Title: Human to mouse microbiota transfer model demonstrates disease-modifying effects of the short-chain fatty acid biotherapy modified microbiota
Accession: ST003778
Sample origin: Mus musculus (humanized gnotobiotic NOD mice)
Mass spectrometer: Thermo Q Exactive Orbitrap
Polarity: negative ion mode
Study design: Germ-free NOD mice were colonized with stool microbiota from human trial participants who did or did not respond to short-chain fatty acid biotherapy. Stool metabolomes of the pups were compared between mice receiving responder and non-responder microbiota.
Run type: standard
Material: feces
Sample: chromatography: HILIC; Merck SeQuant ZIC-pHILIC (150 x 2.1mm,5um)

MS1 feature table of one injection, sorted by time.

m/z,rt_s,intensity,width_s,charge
662.7618,507,3.3e4,38,-
478.8334,509,4.0e4,20,-
381.8708,509,3.8e4,32,-
930.6876,510,6.3e4,54,-
373.8845,510,4.7e4,43,-
299.8823,510,3.9e4,38,-
646.7790,510,3.5e4,42,-
628.7696,512,9.6e4,53,-
372.8596,512,3.9e4,13,-
368.3835,512,3.1e4,42,-
450.8438,514,6.3e4,45,-
355.8727,515,1.1e5,48,-
238.9131,515,8.5e4,55,-
503.8236,515,3.7e4,49,-
559.8131,515,3.3e4,31,-
131.0350,516,7.7e4,18,-
414.8555,517,3.5e4,10,-
344.8774,518,1.6e5,53,-
229.1192,518,1.5e5,14,-
718.7601,518,7.1e4,52,-
320.9024,518,4.1e4,35,-
564.7925,518,3.5e4,42,-
824.7245,519,1.4e5,53,-
408.8546,519,9.3e4,51,-
350.0263,519,5.7e4,15,-
389.8767,519,5.4e4,26,-
134.0467,520,8.4e4,16,-
470.8386,520,3.5e4,36,-
100.9935,520,3.5e4,32,-
353.8886,522,4.3e4,46,-
455.9910,523,3.8e4,15,-
397.8597,524,1.3e5,43,-
135.9710,526,3.4e4,96,-
622.7541,527,3.6e4,41,-
215.1289,527,3.6e4,14,-
116.0175,528,5.6e4,11,-
100.9752,528,3.8e4,13,-
534.8167,528,3.4e4,23,-
425.8435,530,4.4e4,49,-
478.8356,530,3.7e4,22,-
361.8697,531,4.2e4,47,-
410.0884,531,3.7e4,28,-
802.7395,531,3.2e4,38,-
946.6602,532,3.8e4,52,-
87.0451,535,1.7e5,18,-
185.0820,537,1.4e5,13,-
434.4081,537,5.5e4,18,-
464.3860,537,4.0e4,8,-
410.9434,537,3.3e4,6,-
194.0750,538,1.2e5,6,-
194.0113,538,8.4e4,10,-
442.3944,538,3.7e4,18,-
100.9968,538,3.5e4,9,-
325.4357,539,6.8e4,11,-
405.9740,539,4.9e4,16,-
467.3936,539,4.5e4,20,-
358.4221,539,4.3e4,17,-
520.3755,539,3.6e4,15,-
137.0351,540,9.1e4,59,-
555.9013,540,5.6e4,15,-
272.4533,540,3.4e4,18,-
361.9314,540,3.2e4,13,-
385.9653,541,5.1e4,8,-
475.3789,541,4.2e4,17,-
480.9387,541,3.7e4,11,-
305.4397,541,3.5e4,12,-
337.9659,541,3.3e4,11,-
257.0415,542,2.0e5,12,1
427.9560,542,1.8e5,13,1
389.0985,542,7.6e4,10,-
343.9737,542,5.2e4,12,-
465.9113,542,4.4e4,8,-
426.1257,542,4.4e4,11,-
377.9582,542,4.2e4,13,-
422.3978,542,4.1e4,17,-
455.0444,542,4.0e4,10,-
411.0809,542,3.7e4,10,-
309.1720,542,3.2e4,139,-
328.4443,543,1.4e5,18,2
383.9661,543,1.2e5,15,-
533.9196,543,7.1e4,16,-
148.0400,543,6.8e4,13,-
93.0339,543,6.4e4,6,-
296.0130,543,6.3e4,15,-
107.9341,543,5.3e4,70,-
411.4038,543,4.9e4,15,-
448.1073,543,4.3e4,11,-
404.1434,543,4.1e4,10,-
443.9251,543,4.1e4,15,-
382.1618,543,4.0e4,10,-
92.0265,543,3.2e4,8,-
194.0643,544,2.0e5,11,-
449.9381,544,1.7e5,16,-
194.0314,544,1.5e5,12,-
361.4298,544,1.3e5,15,-
381.4262,544,1.0e5,14,-
414.4117,544,6.6e4,17,-
715.4704,544,6.3e4,9,1
374.9739,544,5.9e4,10,-
279.0235,544,5.4e4,10,-
433.0630,544,4.5e4,9,-
511.9380,544,4.0e4,12,-
421.9398,544,3.8e4,6,-
250.0034,544,3.7e4,10,-
194.0274,545,1.9e5,12,-
249.0834,545,1.3e5,20,-
308.4480,545,1.1e5,15,-
369.4144,545,8.2e4,19,-
194.0804,545,8.0e4,12,-
130.0872,545,6.2e4,21,-
93.0345,545,5.4e4,12,-
143.1190,545,5.1e4,19,-
554.0712,545,4.4e4,6,-
336.4306,545,4.2e4,19,-
639.8839,545,3.7e4,14,-
271.9944,545,3.4e4,15,-
227.1017,546,5.4e4,14,-
332.9833,546,4.8e4,4,-
232.0016,546,4.7e4,14,-
144.0544,546,3.5e4,7,-
713.4739,547,1.0e5,30,-
102.0560,547,9.6e4,16,-
275.4621,547,6.7e4,17,-
126.0560,547,6.6e4,12,-
272.0859,547,4.8e4,21,-
315.0551,548,2.0e5,20,-
115.0457,548,1.2e5,17,-
187.0953,548,4.2e4,12,-
187.1260,548,3.4e4,12,-
421.0191,549,1.7e5,19,1
355.0474,549,1.7e5,20,-
185.6076,549,7.2e4,37,-
490.3059,549,7.1e4,20,-
139.0071,549,6.0e4,198,-
293.0734,549,5.7e4,20,-
399.0369,550,4.9e4,19,-
566.9744,550,3.8e4,18,-
343.0724,550,3.8e4,14,-
410.9432,550,3.6e4,15,-
228.0489,550,3.3e4,7,-
626.9327,550,3.3e4,13,-
189.1138,550,4.0e4,21,-
610.9654,550,3.5e4,20,-
253.0809,550,3.2e4,30,-
461.0112,551,9.9e4,21,-
632.9469,551,4.8e4,18,-
436.9933,551,3.7e4,13,-
134.0472,552,9.7e4,16,-
526.9833,553,8.4e4,24,-
292.0592,554,7.9e4,28,-
165.0404,555,3.3e4,72,-
110.9757,557,1.2e5,12,-
470.8388,558,3.7e4,20,-
353.8886,558,3.2e4,23,-
556.8016,560,3.4e4,13,-
163.0617,561,3.5e4,25,-
372.8603,562,3.8e4,21,-
373.2242,562,3.8e4,55,-
100.9924,564,3.8e4,36,-
164.0722,566,5.1e4,16,-
543.9499,567,3.4e4,18,-
475.9352,567,3.3e4,15,-
164.0434,568,6.6e4,10,-
164.0802,568,3.5e4,12,-
165.0547,569,1.5e5,16,-
173.0219,570,1.9e5,13,1
481.9505,570,1.3e5,16,-
375.9861,570,9.0e4,14,-
521.9414,570,6.4e4,15,-
94.9903,570,6.4e4,8,-
106.0283,570,4.0e4,10,-
581.8988,570,3.9e4,10,-
351.1047,571,1.9e5,10,-
292.0041,571,1.5e5,13,-
329.1229,571,1.1e5,11,-
310.0146,571,1.1e5,15,-
350.0070,571,8.0e4,15,-
587.9148,571,6.6e4,13,-
227.0536,571,4.8e4,14,-
459.9685,571,4.7e4,15,-
415.9786,571,1.2e5,15,-
164.0522,571,9.7e4,17,-
424.9431,571,6.5e4,14,-
490.9146,571,6.2e4,14,-
108.0216,571,5.8e4,12,-
318.9787,571,5.1e4,14,-
149.0342,571,3.9e4,15,-
596.8789,571,3.6e4,13,-
249.0348,572,1.8e5,17,-
384.9505,572,8.4e4,11,-
278.9864,572,6.5e4,13,-
205.0537,572,3.6e4,13,-
392.9090,572,3.6e4,20,-
565.9328,572,3.5e4,10,-
288.0330,572,3.5e4,14,-
336.9189,572,3.4e4,7,-
286.9451,572,3.3e4,10,-
213.0145,573,7.5e4,13,-
109.0294,573,6.9e4,12,-
164.0466,573,6.6e4,13,-
